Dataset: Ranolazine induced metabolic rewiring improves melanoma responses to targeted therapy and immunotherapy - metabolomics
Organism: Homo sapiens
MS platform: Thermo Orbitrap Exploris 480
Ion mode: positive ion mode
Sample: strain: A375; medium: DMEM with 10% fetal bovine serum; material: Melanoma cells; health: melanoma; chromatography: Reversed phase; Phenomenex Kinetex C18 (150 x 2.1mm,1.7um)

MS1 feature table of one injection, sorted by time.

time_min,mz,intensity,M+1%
2.41,85.040,1.7e5,-
2.41,175.098,1.5e5,-
2.41,129.066,1.4e5,-
2.41,138.066,1.3e5,-
2.41,142.098,5.9e4,-
2.41,84.056,5.8e4,-
2.41,97.076,6.6e5,-
2.41,123.079,5.2e5,-
2.41,122.071,3.7e5,-
2.41,528.411,3.5e5,28
2.41,95.061,2.9e5,-
2.41,96.068,1.8e5,-
2.41,70.065,1.8e5,-
2.41,100.063,1.8e5,-
2.41,166.097,1.6e5,-
2.41,84.064,1.6e5,-
2.41,202.109,1.4e5,-
2.41,117.066,1.1e5,-
2.41,148.087,1.1e5,-
2.41,107.061,1.0e5,-
2.41,109.076,1.0e5,-
2.41,174.090,7.2e4,-
2.41,164.118,5.9e4,-
2.41,197.103,5.6e4,-
2.41,162.090,5.0e4,-
2.41,181.108,4.9e4,-
2.41,209.013,4.6e4,-
2.41,108.056,4.2e4,-
2.41,139.098,4.1e4,-
2.42,100.039,1.9e5,-
2.42,533.366,7.1e4,-
2.42,132.035,4.5e4,-
2.42,484.385,4.8e5,27
2.42,208.069,1.2e5,-
2.42,356.288,1.2e5,-
2.42,489.340,8.4e4,28
2.43,149.023,5.6e5,8
2.43,205.086,1.6e5,-
2.43,224.012,4.6e4,-
2.43,440.358,5.2e5,25
2.43,445.314,1.9e5,-
2.43,165.991,4.6e4,-
2.43,269.248,4.6e4,-
2.43,396.332,7.4e5,24
2.43,401.287,3.7e5,20
2.43,258.243,7.0e4,-
2.43,379.305,6.1e4,-
2.43,411.251,5.2e4,-
2.44,352.306,5.6e5,20
2.44,390.322,5.1e5,24
2.44,146.980,4.5e5,-
2.44,357.261,3.4e5,19
2.44,373.295,3.0e5,24
2.44,335.279,2.3e5,-
2.44,294.152,1.3e5,-
2.44,99.014,1.1e5,-
2.44,400.342,4.5e4,-
2.44,344.215,4.4e4,-
2.44,395.277,1.0e6,22
2.44,308.280,3.1e5,16
2.44,313.235,2.6e5,15
2.44,291.253,2.1e5,15
2.44,234.624,8.8e4,32
2.45,139.963,4.4e4,-
2.46,556.303,1.6e5,32
2.46,558.289,5.3e4,-
2.48,146.980,4.5e5,-
2.48,722.555,5.8e4,50
2.48,776.233,4.6e4,46
2.48,141.959,5.3e5,-
2.48,184.986,5.0e5,-
2.48,408.293,2.2e5,-
2.48,84.510,1.9e5,-
2.48,700.572,1.1e5,58
2.48,99.014,9.1e4,-
2.48,141.983,8.2e4,-
2.48,427.267,4.4e4,-
2.49,155.993,4.7e4,-
2.49,678.479,4.6e4,-
2.49,87.092,1.0e6,-
2.49,128.118,7.1e5,-
2.49,126.103,5.5e5,-
2.49,97.076,5.5e5,-
2.49,95.061,2.7e5,-
2.49,99.092,2.7e5,-
2.49,122.071,2.3e5,-
2.49,70.065,1.9e5,-
2.49,152.118,1.6e5,-
2.49,169.145,1.4e5,-
2.49,315.174,1.2e5,-
2.49,107.061,1.1e5,-
2.49,114.103,1.1e5,-
2.49,139.123,6.1e4,-
2.50,441.189,1.5e5,-
2.50,482.275,8.0e4,-
2.50,498.400,6.3e4,-
2.50,440.385,5.5e4,-
2.50,634.453,5.1e4,-
2.50,448.291,4.7e4,-
2.50,409.297,5.4e4,-
2.51,131.035,4.2e4,-
2.51,128.118,6.7e5,-
2.51,546.400,5.7e4,-
2.51,162.090,4.7e4,-
2.51,590.427,4.5e4,-
2.52,87.092,8.8e5,4
2.52,169.145,1.1e5,-
2.52,181.145,9.4e4,-
2.52,454.374,9.2e4,-
2.52,130.134,4.1e4,-
2.52,637.494,2.4e5,52
2.52,659.476,1.0e5,42
2.52,463.303,7.1e4,-
2.52,502.374,7.1e4,-
2.53,414.322,1.6e5,18
2.53,458.348,1.4e5,21
2.53,502.317,1.2e5,26
2.53,485.290,9.7e4,-
2.53,564.332,8.2e4,-
2.53,507.272,6.5e4,-
2.53,507.329,4.4e4,-
2.53,370.295,9.3e4,-
2.53,419.277,8.5e4,-
2.54,375.251,6.4e4,-
2.54,214.216,4.8e4,-
2.55,146.980,4.6e5,-
2.55,186.981,1.9e5,-
2.55,140.996,5.3e4,-
2.55,410.348,1.2e5,24
2.55,415.303,8.9e4,-
2.56,366.321,1.3e5,25
2.56,349.295,5.5e4,-
2.56,101.035,1.7e5,-
2.56,441.189,1.5e5,-
2.56,371.277,1.2e5,-
2.56,383.204,8.7e4,-
2.56,126.103,5.2e5,-
2.56,188.000,2.9e5,11
2.56,327.251,1.8e5,-
2.56,322.295,1.1e5,-
2.56,305.269,9.8e4,-
2.56,138.066,9.3e4,-
2.56,463.131,7.8e4,-
2.56,123.055,4.6e4,-
2.56,443.240,4.2e4,-
2.57,728.520,2.1e5,31
2.57,571.887,1.6e5,34
2.57,740.523,1.4e5,44
2.57,381.131,1.2e5,-
2.57,710.001,1.0e5,-
2.57,830.567,8.5e4,-
2.57,856.583,6.2e4,38
2.57,740.556,6.1e4,-
2.57,690.507,5.5e4,-
2.57,790.574,5.1e4,-
2.57,804.553,4.9e4,-
2.57,816.588,4.8e4,-
2.57,536.166,4.4e4,-
2.57,551.871,4.2e4,-
2.57,330.213,5.5e5,37
2.57,240.630,4.4e5,19
2.57,558.879,2.3e5,66
2.57,303.253,1.8e5,22
2.57,350.726,1.4e5,48
2.57,211.206,1.4e5,-
2.57,140.068,1.4e5,-
2.57,285.242,1.4e5,-
2.57,241.630,1.2e5,-
2.57,757.557,1.1e5,-
2.57,221.116,1.0e5,-
2.57,544.863,9.2e4,81
2.57,219.119,7.1e4,-
2.57,742.536,6.0e4,-
2.57,507.272,5.9e4,-
2.57,557.870,5.7e4,86
2.57,110.018,4.2e4,-
2.58,227.410,1.1e5,-
2.58,199.603,6.6e4,-
2.59,423.308,6.7e4,-
2.60,163.098,4.8e5,-
2.60,161.082,1.5e5,-
2.60,125.071,1.5e5,-
2.60,801.553,6.8e4,56
2.60,165.077,4.4e4,-
2.60,126.103,7.1e5,-
2.60,97.076,6.6e5,4
2.60,112.087,5.0e5,-
2.60,110.071,4.9e5,-
2.60,378.321,4.1e5,21
2.60,95.061,3.2e5,-
2.60,122.071,2.8e5,-
2.60,99.092,2.7e5,-
2.60,70.065,2.4e5,-
2.60,98.071,2.3e5,-
2.60,138.103,2.2e5,-
2.60,136.087,1.9e5,-
2.60,149.082,1.8e5,-
2.60,114.074,1.6e5,-
2.60,114.103,1.5e5,-
2.60,125.107,1.5e5,-
2.60,109.076,1.0e5,-
2.60,72.044,9.8e4,-
2.60,121.064,9.0e4,-
2.60,103.087,8.3e4,-
2.60,143.082,7.1e4,-
2.60,117.066,6.9e4,-
2.60,139.098,6.8e4,-
2.60,206.140,6.0e4,-
2.60,86.097,5.2e4,-
2.60,73.076,5.1e4,-
2.60,141.066,4.9e4,-
2.60,171.160,4.9e4,-
2.60,139.123,4.7e4,-
2.60,134.071,4.6e4,-
2.60,460.753,4.6e4,48
2.60,108.056,4.4e4,-
2.60,84.056,4.2e4,-
2.61,644.495,4.4e4,-
2.61,408.258,1.2e5,-
2.61,600.469,1.1e5,36
2.61,556.442,3.0e5,31
2.62,146.980,4.4e5,-
2.62,561.397,7.4e4,-
2.62,432.764,4.3e4,-
2.63,128.118,9.9e5,7
2.63,111.092,6.2e5,-
2.63,123.079,5.6e5,-
2.63,96.068,1.9e5,-
2.63,131.082,1.5e5,-
2.63,517.371,1.5e5,-
2.63,101.107,1.4e5,-
2.63,72.081,1.4e5,-
2.63,100.063,1.2e5,-
2.63,84.064,1.2e5,-
2.63,96.056,1.1e5,-
2.63,167.093,1.1e5,-
2.63,135.079,1.1e5,-
2.63,202.135,1.0e5,-
2.63,150.103,1.0e5,-
2.63,82.053,1.0e5,-
2.63,68.049,6.3e4,-
2.63,149.095,5.0e4,-
2.63,127.106,4.6e4,-
2.63,112.063,4.4e4,-
2.63,90.055,4.4e4,-
2.63,94.053,4.1e4,-
2.63,87.055,4.6e4,-
2.64,512.416,6.5e5,30
2.64,153.113,4.0e5,-
2.64,151.098,1.9e5,-
2.64,176.106,1.4e5,-
2.64,180.124,7.6e4,-
2.64,407.337,5.8e4,-
2.64,189.113,4.8e4,-
2.65,473.345,5.1e5,28
2.65,155.129,2.7e5,-
2.65,69.045,2.3e5,-
2.65,90.507,2.1e5,-
2.65,169.145,1.9e5,-
2.65,90.008,1.6e5,-
2.65,179.129,1.5e5,-
2.65,194.140,1.3e5,-
2.65,154.134,1.3e5,-
2.65,177.113,1.2e5,-
2.65,192.124,1.0e5,-
2.65,178.109,8.4e4,-
2.65,88.112,8.3e4,-
2.65,407.279,7.4e4,-
2.65,208.156,6.8e4,-
2.65,193.145,6.5e4,-
2.65,419.756,6.3e4,-
2.65,222.171,5.5e4,-
2.65,391.284,5.0e4,-
2.65,518.375,4.9e4,-
2.65,210.171,4.9e4,-
2.65,181.108,4.8e4,-
2.65,408.759,4.7e4,-
2.65,271.227,4.5e4,-
2.65,248.148,4.3e4,-
2.65,856.583,4.2e4,-
2.65,831.571,4.2e4,-
2.65,220.156,4.1e4,-
2.65,764.523,1.5e5,50
2.65,790.539,1.3e5,-
2.65,332.331,1.3e5,33
2.65,195.123,1.0e5,-
2.65,229.141,6.1e4,-
2.65,407.250,6.1e4,-
2.65,799.544,4.8e4,-
2.65,725.557,4.6e4,-
2.65,121.966,4.1e4,-
2.66,385.293,5.4e5,24
2.66,363.311,2.4e5,22
2.66,227.410,1.3e5,-
2.66,90.008,1.3e5,-
2.66,97.076,5.1e5,-
2.66,341.266,2.5e5,23
2.66,100.039,1.6e5,-
2.66,76.039,1.2e5,-
2.66,115.050,1.1e5,-
2.66,142.134,8.1e4,-
2.66,410.732,7.1e4,-
2.66,758.062,5.7e4,-
2.66,132.102,4.6e4,-
2.67,144.982,1.1e6,5
2.67,111.092,6.6e5,-
2.67,112.087,4.7e5,-
2.67,336.311,3.3e5,23
2.67,113.107,3.1e5,-
2.67,247.167,2.6e5,-
2.67,427.246,1.2e5,-
2.67,175.098,1.0e5,-
2.67,135.079,7.4e4,-
2.67,226.012,6.7e4,-
2.67,422.290,5.1e4,-
2.67,105.520,4.9e4,-
2.67,191.129,4.5e4,-
2.67,750.535,4.5e4,-
2.68,79.029,8.0e4,-
2.68,112.519,4.6e4,-
2.69,84.510,1.3e5,-
2.69,128.118,8.5e5,-
2.69,99.092,3.0e5,-
2.69,167.129,1.9e5,-
2.69,165.113,1.8e5,-
2.69,140.118,1.7e5,-
2.69,151.098,1.7e5,-
2.69,114.103,1.4e5,-
2.69,152.118,1.2e5,-
2.69,181.145,1.2e5,-
2.69,166.134,7.7e4,-
2.69,143.082,7.0e4,-
2.69,127.123,7.0e4,-
2.69,73.076,6.4e4,-
2.69,164.101,6.4e4,-
2.69,130.134,6.2e4,-
2.69,164.118,6.2e4,-
2.69,139.123,5.8e4,-
2.69,156.150,5.0e4,-
2.69,195.160,4.7e4,-
2.69,84.044,4.3e4,-
2.70,788.521,7.4e4,-
2.70,784.077,4.3e4,-
2.70,376.319,3.9e5,22
2.70,208.156,5.4e4,-
2.71,319.284,1.2e5,-
2.71,227.124,1.2e5,-
2.71,115.123,9.8e4,-
2.71,139.098,4.4e4,-
2.71,247.637,4.8e4,-
2.71,850.555,4.3e4,-
2.72,427.303,1.9e5,27
2.72,81.046,1.0e5,-
2.72,387.311,5.8e4,-
2.72,100.059,5.3e4,-
2.73,146.980,5.2e5,5
2.73,217.105,1.2e5,-
2.73,297.240,6.4e4,-
2.74,141.102,5.0e4,-
2.74,162.090,4.2e4,-
2.74,90.977,1.4e5,-
2.75,102.128,1.7e5,-
2.75,352.321,1.2e5,27
2.75,374.303,6.0e4,-
2.75,226.951,4.9e4,-
2.75,112.018,3.8e5,-
2.75,90.008,1.0e5,-
2.75,150.128,4.8e4,-
2.75,427.245,5.4e4,-
2.75,614.484,4.9e4,-
2.76,163.098,4.1e5,-
2.77,112.018,3.5e5,-
2.78,526.431,3.3e5,35
2.78,570.458,1.3e5,33
2.78,558.319,7.0e4,-
2.79,90.008,9.4e4,-
2.79,443.334,8.3e5,25
2.79,482.405,7.7e5,25
2.79,668.452,8.6e4,48
2.79,213.619,6.8e4,-
2.79,831.571,4.1e4,-
2.80,399.308,7.3e5,21
2.80,642.437,6.6e5,44
2.80,234.132,5.6e5,33
2.80,112.018,3.7e5,-
2.80,331.284,3.1e5,24
2.80,487.361,2.5e5,31
2.80,188.000,1.9e5,-
2.80,704.452,1.8e5,49
2.80,326.306,1.0e5,-
2.80,300.113,9.4e4,-
2.80,663.366,8.6e4,-
2.80,239.237,8.5e4,-
2.80,235.132,8.3e4,-
2.80,572.895,8.0e4,104
2.80,531.387,7.3e4,-
2.80,421.352,5.5e4,-
2.80,585.903,5.1e4,-
2.80,788.233,4.6e4,68
2.80,647.392,4.8e5,45
